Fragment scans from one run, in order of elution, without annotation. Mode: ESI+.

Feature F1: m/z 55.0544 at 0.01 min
m/z 55.0545|1.00,53.0389|0.36,53.0025|0.19,51.0233|0.02.

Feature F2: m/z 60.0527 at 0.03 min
m/z 60.0527|1.00,54.9836|0.01.

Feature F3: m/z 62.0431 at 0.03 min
m/z 62.0432|1.00,59.5214|0.04.

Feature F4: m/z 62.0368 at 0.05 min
m/z 62.0431|1.00,62.0368|0.64,62.0321|0.16.

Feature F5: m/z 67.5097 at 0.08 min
m/z 56.9650|1.00,65.0386|0.12,67.5098|0.11,60.9734|0.06,57.5198|0.06,54.3057|0.06,65.9864|0.05.

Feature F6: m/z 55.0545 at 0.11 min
m/z 55.0545|1.00,53.0389|0.41,53.0025|0.18,51.0232|0.03.

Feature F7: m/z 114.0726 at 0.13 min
m/z 72.9371|1.00,90.9476|0.56,86.0712|0.13,91.0573|0.12,108.9582|0.12,73.0467|0.03,72.0809|0.03,104.0817|0.02,72.0443|0.02.

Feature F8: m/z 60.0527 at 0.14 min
m/z 60.0527|1.00,54.0056|0.01.

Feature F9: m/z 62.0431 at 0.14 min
m/z 62.0432|1.00,59.5212|0.02,51.7611|0.02.

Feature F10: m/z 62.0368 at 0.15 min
m/z 62.0368|1.00,59.5213|0.05,50.9075|0.03.

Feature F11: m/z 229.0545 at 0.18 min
m/z 144.9611|1.00,187.0077|0.25,116.9660|0.15,229.0526|0.12,138.9711|0.05,56.0828|0.04.

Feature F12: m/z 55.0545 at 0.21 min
m/z 55.0545|1.00,53.0389|0.38,53.0025|0.15,51.0234|0.01.

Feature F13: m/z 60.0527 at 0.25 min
m/z 60.0527|1.00,54.0058|0.01,53.0102|0.01.

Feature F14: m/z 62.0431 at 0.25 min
m/z 62.0432|1.00,59.5212|0.04,56.1081|0.02,57.5531|0.02,56.6247|0.02.

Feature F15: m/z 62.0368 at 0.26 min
m/z 62.0368|1.00,59.5212|0.11.

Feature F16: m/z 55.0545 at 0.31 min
m/z 55.0545|1.00,53.0389|0.39,53.0025|0.16,51.0234|0.02.

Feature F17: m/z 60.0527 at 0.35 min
m/z 60.0446|1.00,60.0527|0.82,60.0810|0.67.

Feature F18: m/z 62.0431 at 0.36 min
m/z 62.0432|1.00,59.5213|0.05.

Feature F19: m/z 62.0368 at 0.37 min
m/z 62.0368|1.00,59.5213|0.08,54.5606|0.04,60.3438|0.03.

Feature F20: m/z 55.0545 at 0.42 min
m/z 55.0545|1.00,53.0389|0.36,53.0025|0.18,51.0232|0.01.

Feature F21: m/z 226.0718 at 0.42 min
m/z 141.9778|1.00,184.0249|0.10,158.9941|0.09,159.9879|0.08,118.9622|0.07,161.0086|0.06,203.0561|0.06,201.0402|0.06,116.9658|0.04,193.9804|0.04,52.9893|0.04,63.0244|0.03,54.9313|0.03.

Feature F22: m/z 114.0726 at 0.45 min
m/z 72.9371|1.00,90.9476|0.61,91.0572|0.14,108.9582|0.12,86.0711|0.12,73.0467|0.04,104.0817|0.03,72.0807|0.03,72.0445|0.02,55.9346|0.01.

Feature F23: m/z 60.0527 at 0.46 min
m/z 60.0446|1.00,60.0527|0.86,60.0810|0.64.

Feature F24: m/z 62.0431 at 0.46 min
m/z 62.0432|1.00,59.5213|0.03,50.4273|0.02.

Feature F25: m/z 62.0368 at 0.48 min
m/z 62.0368|1.00,59.5212|0.06,59.7643|0.03,53.7861|0.03,52.9559|0.03,56.9589|0.03.

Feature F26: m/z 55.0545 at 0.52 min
m/z 55.0545|1.00,53.0389|0.37,53.0025|0.16,51.0233|0.02.

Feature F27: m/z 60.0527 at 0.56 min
m/z 60.0527|1.00,54.0059|0.02,50.0767|0.01.

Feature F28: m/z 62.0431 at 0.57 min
m/z 62.0432|1.00,59.5212|0.04.

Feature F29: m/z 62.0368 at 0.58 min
m/z 62.0368|1.00,59.5213|0.09.

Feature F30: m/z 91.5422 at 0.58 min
m/z 72.9370|1.00,73.0467|0.50,79.0209|0.15,65.0387|0.12,62.9899|0.11,61.0105|0.10,81.0000|0.07,55.9348|0.06,86.9684|0.06,63.0263|0.06.

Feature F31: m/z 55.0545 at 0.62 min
m/z 55.0545|1.00,53.0389|0.38,53.0025|0.17,51.0231|0.02.

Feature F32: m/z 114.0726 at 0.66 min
m/z 72.9370|1.00,90.9475|0.61,108.9581|0.13,91.0572|0.12,86.0711|0.11,73.0467|0.04,104.0818|0.03,72.0807|0.03,55.9346|0.01,72.0445|0.01.

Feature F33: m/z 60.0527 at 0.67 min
m/z 60.0446|1.00,60.0527|0.84,60.0810|0.70,59.9303|0.01,60.0152|0.01.

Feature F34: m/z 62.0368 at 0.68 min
m/z 62.0368|1.00,59.5213|0.12.

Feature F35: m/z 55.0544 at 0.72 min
m/z 55.0545|1.00,53.0389|0.35,53.0025|0.15,51.0233|0.02.

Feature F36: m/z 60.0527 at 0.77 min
m/z 60.0527|1.00,54.0058|0.01.

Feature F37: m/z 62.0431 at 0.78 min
m/z 62.0432|1.00,59.5214|0.03,54.7700|0.02,55.3666|0.02,59.3826|0.02.

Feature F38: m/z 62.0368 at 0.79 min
m/z 62.0368|1.00,59.5214|0.10.

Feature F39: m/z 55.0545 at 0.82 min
m/z 55.0545|1.00,53.0389|0.38,53.0025|0.16,51.0232|0.02.

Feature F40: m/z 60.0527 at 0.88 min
m/z 60.0446|1.00,60.0527|0.91,60.0809|0.76.

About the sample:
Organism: Homo sapiens
Treatment: nonsmokers
Material: urine
Method: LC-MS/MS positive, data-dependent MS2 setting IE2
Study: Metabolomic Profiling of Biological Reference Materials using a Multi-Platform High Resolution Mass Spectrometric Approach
